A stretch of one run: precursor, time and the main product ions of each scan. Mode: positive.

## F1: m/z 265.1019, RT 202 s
intense: [265.1036]
faint: [103.0502; 183.0606; 193.0827; 197.9063; 222.0796; 241.1137; 249.1432; 255.0300]

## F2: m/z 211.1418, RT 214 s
intense: [211.1412]
moderate: [86.0955]
faint: [87.0981; 98.0561; 121.0728; 125.9893; 138.1249; 139.0065; 139.0793; 156.0318; 172.0139; 176.9775; 182.1313; 183.1480; 186.9663; 190.9586; 193.1556; 197.9236]

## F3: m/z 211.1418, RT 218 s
intense: [211.1410]
moderate: [131.9299; 154.0848]
faint: [123.0400; 125.9869; 126.0748; 127.0839; 136.0075; 138.1288; 155.1017; 155.1369; 165.0246; 168.1190; 170.0137; 176.8918; 201.0420; 209.1192]

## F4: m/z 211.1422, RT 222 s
intense: [211.1413]
faint: [86.0957; 98.0698; 109.1000; 110.0561; 125.0685; 125.9843; 153.0659; 154.0758; 155.1420; 183.1468; 196.9895]

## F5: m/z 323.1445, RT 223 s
intense: [323.1447]
faint: [74.9294; 88.0186; 133.0049; 136.9731; 147.0504; 187.0078; 205.0109; 226.0546; 244.0686; 252.1338; 254.1438; 265.0992; 267.1024; 271.2369; 279.0886; 287.9874; 321.2429]

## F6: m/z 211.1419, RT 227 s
intense: [211.1426]
moderate: [86.0945]
faint: [98.0588; 114.0928; 115.0924; 126.9694; 136.9899; 138.1259; 143.0803; 154.0684; 166.9207; 167.1429; 168.0365; 183.1520]

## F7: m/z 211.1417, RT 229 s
intense: [211.1435]
moderate: [86.0933]
faint: [84.9583; 97.9927; 120.0748; 125.9812; 136.0283; 138.1279; 149.0403; 155.1493; 165.1374; 171.9877; 194.1044]

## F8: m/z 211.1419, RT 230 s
intense: [211.1423]
faint: [84.9696; 98.0585; 102.9684; 115.8960; 125.0490; 148.9660; 154.0765; 155.0672; 164.1079; 168.9158; 183.1496; 186.9404]

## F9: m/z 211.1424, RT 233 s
intense: [211.1409]
faint: [86.0957; 97.1003; 109.0962; 114.0849; 140.1039; 140.1446; 153.9528; 155.1484; 156.1152; 162.9828; 169.9289; 183.1515; 183.2196; 185.0721; 185.1620]

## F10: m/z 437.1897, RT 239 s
intense: [437.1840]
moderate: [267.1078; 305.0744]
faint: [84.0419; 135.0099; 136.0097; 141.0126; 151.0710; 189.0054; 223.9760; 282.9479; 287.1025; 305.1377; 326.1957; 355.1120; 375.2732; 386.0635; 403.1586]

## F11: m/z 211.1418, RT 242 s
intense: [211.1411]
faint: [84.9586; 86.0904; 99.9857; 122.0437; 136.9922; 139.1297; 154.0734; 167.1511; 170.0107; 182.0114; 183.1374; 202.0369]

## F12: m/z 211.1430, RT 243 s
intense: [86.0963; 98.0555; 183.1534; 190.9470]
moderate: [114.0923; 131.0061; 139.9727; 146.9897; 147.0147; 153.0569; 168.1453; 170.8520; 170.9624; 190.9662]

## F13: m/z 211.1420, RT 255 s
intense: [211.1423]
moderate: [86.0882; 98.0581]
faint: [82.0240; 110.0539; 122.9903; 138.1264; 154.0719; 168.9467; 170.1841; 185.1634; 187.9810; 188.0287; 194.8987]

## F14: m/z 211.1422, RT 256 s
intense: [211.1415]
faint: [86.0933; 98.0683; 114.0911; 135.1149; 138.1243; 153.0634; 154.0690; 183.1482; 185.1610]

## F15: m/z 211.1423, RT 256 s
intense: [211.1409]
moderate: [138.1256]
faint: [86.0954; 98.0585; 100.9656; 114.0885; 139.1280; 154.0702; 156.1555; 158.9923; 186.9299; 192.8649]

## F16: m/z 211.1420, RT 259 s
intense: [211.1435]
moderate: [86.0929]
faint: [90.9016; 127.0772; 138.1274; 139.1335; 150.9562; 178.9943]

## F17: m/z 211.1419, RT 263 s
intense: [211.1456]
faint: [98.0558; 114.0888; 154.0731; 155.1528; 157.0146; 164.8697; 182.9871; 183.1531; 189.0361]

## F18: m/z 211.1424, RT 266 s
intense: [211.1408]
moderate: [86.0944]
faint: [88.9170; 109.1016; 124.0475; 129.9446; 141.1485; 154.0661; 171.0833; 178.0040; 183.1440; 184.1494; 185.1595; 186.9562; 199.9967; 200.9942; 203.1379]

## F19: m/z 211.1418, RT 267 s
intense: [211.1428]
moderate: [86.0937]
faint: [81.0650; 84.9562; 98.0553; 114.0899; 127.0372; 127.9664; 152.9846; 153.0661; 157.0425; 166.1163; 169.0586; 169.0941; 170.9577; 183.1480; 184.1528]

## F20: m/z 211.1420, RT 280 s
intense: [211.1414]
faint: [84.9522; 86.0953; 88.9492; 98.0595; 110.0286; 112.0280; 125.9783; 128.0071; 153.1401; 154.0683; 168.9157; 171.1119; 185.1082; 186.1071; 195.0881; 208.8609]

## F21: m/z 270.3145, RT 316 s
intense: [84.0476; 85.1047; 113.1276; 149.1320; 189.9857; 191.0779; 196.9850; 207.2088; 228.2289]
moderate: [205.0115; 211.1404]

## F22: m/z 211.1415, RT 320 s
intense: [211.1423]
faint: [85.0998; 111.1123; 130.8878; 138.1258; 149.9329; 153.8888; 154.0713; 155.1519; 184.9207; 185.1534]

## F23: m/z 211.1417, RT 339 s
intense: [211.1401]
faint: [86.0980; 114.0884; 129.9762; 138.1243; 139.9824; 153.1515; 154.0738; 167.1470; 169.0720; 170.0053; 178.0362]

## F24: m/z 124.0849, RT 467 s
intense: [124.0843]
faint: [83.0597]

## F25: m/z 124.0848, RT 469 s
intense: [124.0849]
faint: [83.0580; 106.0600; 108.0602; 115.9581]

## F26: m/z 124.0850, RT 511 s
intense: [124.0848]
faint: [83.0633; 84.0651; 107.0568; 121.0779]

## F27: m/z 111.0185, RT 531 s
intense: [88.0029; 97.0072]
moderate: [89.0005; 109.0730]
faint: [83.9890; 84.0552; 97.9936; 106.0144; 108.8919; 109.0140; 111.0185]

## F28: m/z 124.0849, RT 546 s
intense: [124.0850]
faint: [83.0568; 84.0424; 97.0635]

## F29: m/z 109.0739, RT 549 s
intense: [109.0738]
moderate: [97.0094; 99.5099]
faint: [78.9971]

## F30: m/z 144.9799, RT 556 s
intense: [121.9635; 131.9617]
moderate: [123.9606; 144.9802]
faint: [118.9723; 132.9620]

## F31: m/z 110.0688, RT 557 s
intense: [88.0016; 110.0705]
moderate: [78.9968; 97.0066; 97.9979; 106.0074]

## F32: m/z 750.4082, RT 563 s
intense: [709.3819]
moderate: [710.3862; 711.3790]
faint: [147.1140; 173.1317; 219.0919; 299.0218; 301.0233; 331.1424; 431.1222; 471.1491; 472.1539; 473.1492; 693.3464; 694.3451; 695.3505; 712.3775; 713.3765]

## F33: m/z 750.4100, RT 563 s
intense: [709.3811]
moderate: [219.0938; 710.3856; 711.3807; 712.3824]
faint: [190.9016; 299.0269; 331.1431; 333.0653; 387.2050; 471.1543; 473.1532; 647.4567; 653.3171; 693.3483; 694.3528; 695.3535; 713.3842]

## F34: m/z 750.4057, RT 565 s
intense: [709.3793]
moderate: [693.3495; 710.3804; 711.3769]
faint: [147.1142; 191.1397; 204.0678; 219.0909; 271.0738; 299.0233; 317.0333; 331.1451; 471.1490; 653.3117; 694.3545; 695.3470; 712.3834; 713.3852]

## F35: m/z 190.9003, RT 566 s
intense: [148.0958; 149.0814; 151.0969; 163.0333; 165.0995; 165.1298; 174.0918; 184.9776; 188.9072]

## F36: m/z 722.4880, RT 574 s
intense: [685.4329]
moderate: [327.0744; 439.1992; 495.2616; 663.4507; 664.4534; 686.4369]
faint: [251.0447; 363.1699; 383.1380; 440.2070; 496.2654; 551.3270; 552.3313; 607.3911; 608.3922; 665.4572; 687.4360]

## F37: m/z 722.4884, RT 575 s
intense: [685.4341]
moderate: [327.0783; 439.1998; 495.2629; 663.4506; 664.4617; 686.4396]
faint: [251.0470; 328.0836; 383.1382; 440.1997; 496.2676; 551.3229; 587.5449; 607.3919; 608.3925; 665.4641; 687.4453]

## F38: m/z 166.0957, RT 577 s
intense: [124.0835]
moderate: [83.0594; 119.0633; 120.0794; 122.0833; 123.0887; 125.0813; 148.0916]

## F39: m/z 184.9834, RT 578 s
intense: [127.9756; 143.9556; 148.9602; 166.0964; 174.1051]
moderate: [165.0898; 172.0761; 178.1149; 182.0523; 183.0982]

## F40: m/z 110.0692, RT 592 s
intense: [110.0695]
moderate: [78.9990; 83.9946; 88.0016]
faint: [93.0009; 97.0098; 100.0120]

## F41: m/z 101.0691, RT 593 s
intense: [101.0690]
faint: [100.9602]

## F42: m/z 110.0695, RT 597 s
intense: [110.0702]
faint: [82.9952; 83.0570; 88.0032]

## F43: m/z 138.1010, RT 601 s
intense: [138.1007]
moderate: [121.0743]
faint: [79.0540; 96.0810; 97.0755; 110.0316; 110.0720; 119.0592; 120.0532; 120.0799; 136.0952]

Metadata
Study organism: Homo sapiens
Instrument: maXis
This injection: extract: SPE, 100% methanol elution; medium: brain heart infusion broth; method: C18 reverse phase, positive ESI, maXis Impact HD; material: culture supernatant; strain: Capnocytophaga sputigena CC21 001D; setting: anaerobic
Study: HMP cultures full set
Keywords: bacteria, cultures, gut
MassIVE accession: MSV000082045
